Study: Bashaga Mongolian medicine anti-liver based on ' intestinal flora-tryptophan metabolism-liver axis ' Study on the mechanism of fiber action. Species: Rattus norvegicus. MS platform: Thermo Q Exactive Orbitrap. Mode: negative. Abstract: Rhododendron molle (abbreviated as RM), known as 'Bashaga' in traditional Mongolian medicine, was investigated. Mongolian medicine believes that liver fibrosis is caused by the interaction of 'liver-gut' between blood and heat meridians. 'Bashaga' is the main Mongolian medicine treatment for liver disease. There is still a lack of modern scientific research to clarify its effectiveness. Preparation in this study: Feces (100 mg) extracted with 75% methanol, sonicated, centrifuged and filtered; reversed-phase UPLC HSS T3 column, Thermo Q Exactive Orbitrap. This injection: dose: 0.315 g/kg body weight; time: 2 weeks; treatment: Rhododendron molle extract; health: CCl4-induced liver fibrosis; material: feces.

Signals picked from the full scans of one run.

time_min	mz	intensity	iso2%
8.47	426.171	1.0e5	-
8.47	438.171	9.1e4	-
8.47	562.223	8.3e4	-
8.47	329.215	7.7e4	-
8.47	530.286	7.5e4	-
8.47	345.243	7.5e4	-
8.47	179.841	7.5e4	-
8.47	520.374	7.5e4	-
8.47	297.221	6.9e4	-
8.47	401.164	6.0e4	-
8.47	352.171	5.6e4	-
8.47	760.516	4.8e4	-
8.47	398.291	4.6e4	-
8.47	498.095	4.5e4	-
8.47	297.733	4.5e4	-
8.51	281.158	5.2e5	-
8.51	411.348	4.6e5	-
8.51	601.411	4.4e5	-
8.51	451.343	2.9e5	-
8.51	593.315	2.9e5	-
8.51	629.395	2.6e5	-
8.51	449.127	2.5e5	-
8.51	461.364	2.5e5	-
8.51	207.836	1.2e5	-
8.51	433.295	1.1e5	-
8.51	495.369	8.3e4	-
8.51	481.259	8.1e4	-
8.51	489.322	7.8e4	-
8.51	540.354	5.0e4	-
8.51	191.945	3.7e4	-
8.51	116.931	3.7e4	-
8.51	551.304	3.1e4	-
8.55	607.330	3.5e5	-
8.55	285.243	2.3e5	-
8.55	483.311	2.0e5	-
8.55	277.144	1.1e5	-
8.55	125.872	1.0e5	-
8.55	709.401	8.9e4	-
8.55	535.272	7.1e4	-
8.55	232.858	6.5e4	-
8.55	491.374	6.1e4	-
8.55	513.324	4.9e4	-
8.55	228.904	4.7e4	-
8.58	470.311	3.3e5	-
8.58	532.181	1.9e5	-
8.58	534.177	1.2e5	-
8.58	443.293	1.1e5	-
8.58	442.134	1.1e5	-
8.58	337.238	8.5e4	-
8.58	319.228	7.0e4	-
8.58	197.906	4.5e4	-
8.58	246.864	4.1e4	-
8.58	528.307	3.2e4	-
8.58	182.896	3.2e4	-
8.58	389.921	3.0e4	-
8.58	120.896	3.0e4	-
8.62	475.327	4.6e5	-
8.62	401.269	2.3e5	-
8.62	216.880	2.0e5	-
8.62	247.892	2.0e5	-
8.62	513.289	1.1e5	-
8.62	492.109	7.1e4	-
8.62	321.243	7.0e4	-
8.62	445.295	6.6e4	-
8.62	217.865	6.3e4	-
8.62	209.918	5.6e4	-
8.62	379.215	4.9e4	-
8.62	249.892	4.8e4	-
8.62	248.921	4.7e4	-
8.62	112.998	3.9e4	-
8.62	673.540	3.5e4	-
8.66	568.217	6.0e5	59
8.66	554.346	5.6e5	-
8.66	592.362	3.0e5	-
8.66	595.236	2.3e5	-
8.66	608.188	1.9e5	-
8.66	471.312	1.9e5	-
8.66	441.301	1.3e5	-
8.66	578.246	7.3e4	-
8.66	622.254	7.2e4	-
8.66	605.264	5.8e4	-
8.66	479.283	5.3e4	-
8.66	435.348	4.1e4	-
8.66	190.014	3.2e4	-
8.69	453.301	3.6e5	-
8.69	564.332	2.6e5	-
8.69	505.353	1.6e5	-
8.69	625.468	1.5e5	-
8.69	226.909	9.9e4	-
8.69	215.868	9.5e4	-
8.69	235.926	8.7e4	-
8.69	550.352	7.0e4	-
8.69	338.859	6.4e4	-
8.69	409.296	6.1e4	-
8.69	619.420	3.8e4	-
8.73	385.275	5.7e5	-
8.73	243.196	3.8e5	-
8.73	578.326	1.8e5	-
8.73	552.367	1.3e5	-
8.73	389.269	1.2e5	-
8.73	535.309	1.1e5	-
8.73	225.897	5.5e4	-
8.73	157.862	5.4e4	-
8.73	567.203	5.3e4	-
8.73	533.257	5.2e4	-
8.73	242.887	4.7e4	-
8.73	119.906	4.2e4	-
8.73	343.893	3.0e4	-
8.77	437.363	5.5e5	6
8.77	221.842	7.6e4	-
8.77	487.306	6.7e4	-
8.77	507.278	6.1e4	-
8.77	541.318	6.0e4	-
8.80	477.195	5.4e5	-
8.80	507.317	4.4e5	-
8.80	440.265	2.9e5	-
8.80	295.228	2.6e5	-
8.80	502.134	2.5e5	-
8.80	445.257	2.5e5	-
8.80	523.309	1.7e5	-
8.80	504.131	1.6e5	-
8.80	395.153	1.3e5	-
8.80	424.156	7.2e4	-
8.80	458.066	7.0e4	-
8.80	305.176	6.3e4	-
8.80	545.331	6.2e4	-
8.80	414.127	5.7e4	-
8.80	796.534	4.7e4	-
8.80	411.881	4.3e4	-
8.80	582.196	3.8e4	-
8.84	450.268	5.6e5	-
8.84	462.247	2.2e5	-
8.84	470.312	2.0e5	-
8.84	343.231	1.7e5	-
8.84	455.241	1.6e5	-
8.84	825.424	1.1e5	-
8.84	532.181	9.4e4	-
8.84	234.819	8.6e4	-
8.84	467.241	8.2e4	-
8.84	819.609	5.1e4	-
8.84	116.923	4.7e4	-
8.87	431.316	4.6e5	-
8.87	450.299	2.4e5	-
8.87	554.317	2.4e5	-
8.87	398.327	1.6e5	-
8.87	173.925	1.4e5	-
8.87	387.254	8.5e4	-
8.87	667.420	7.4e4	-
8.87	326.903	5.9e4	-
8.87	639.494	5.5e4	-
8.87	185.910	4.4e4	-
8.87	229.915	4.2e4	-
8.87	194.923	3.9e4	-
8.87	488.313	3.8e4	-
8.87	211.914	3.6e4	-
8.87	598.205	3.1e4	-
8.91	279.233	6.1e5	-
8.91	480.309	5.7e5	-
8.91	339.254	4.6e5	-
8.91	433.296	4.1e5	-
8.91	146.922	1.3e5	-
8.91	491.321	7.5e4	-
8.91	367.231	5.3e4	-
8.91	394.890	5.3e4	-
8.91	605.313	5.3e4	-
8.91	588.243	4.9e4	-
8.91	311.259	4.7e4	-
8.91	494.357	3.5e4	-
8.91	328.904	3.3e4	-
8.91	641.410	3.3e4	-
8.91	290.854	3.0e4	-
8.95	328.098	4.5e5	-
8.95	299.095	4.3e5	-
8.95	739.411	1.9e5	-
8.95	318.069	1.8e5	-
8.95	446.327	1.0e5	-
8.95	343.248	6.9e4	-
8.95	235.843	3.3e4	-
8.95	163.003	3.0e4	-
8.98	404.280	1.5e5	-
8.98	323.259	1.3e5	-
8.98	469.332	1.2e5	-
8.98	443.316	1.2e5	-
8.98	511.307	9.4e4	-
8.98	325.199	5.7e4	-
8.98	295.922	4.9e4	-
8.98	915.711	3.6e4	-
9.02	342.265	6.1e5	-
9.02	463.379	4.5e5	-
9.02	430.299	2.7e5	-
9.02	496.375	1.3e5	-
9.02	283.170	1.3e5	-
9.02	209.833	4.8e4	-
9.02	161.849	4.5e4	-
9.02	116.024	4.1e4	-
9.02	116.924	3.9e4	-
9.05	271.228	4.4e5	-
9.05	116.920	3.9e5	-
9.05	462.097	3.8e5	-
9.05	460.101	3.4e5	-
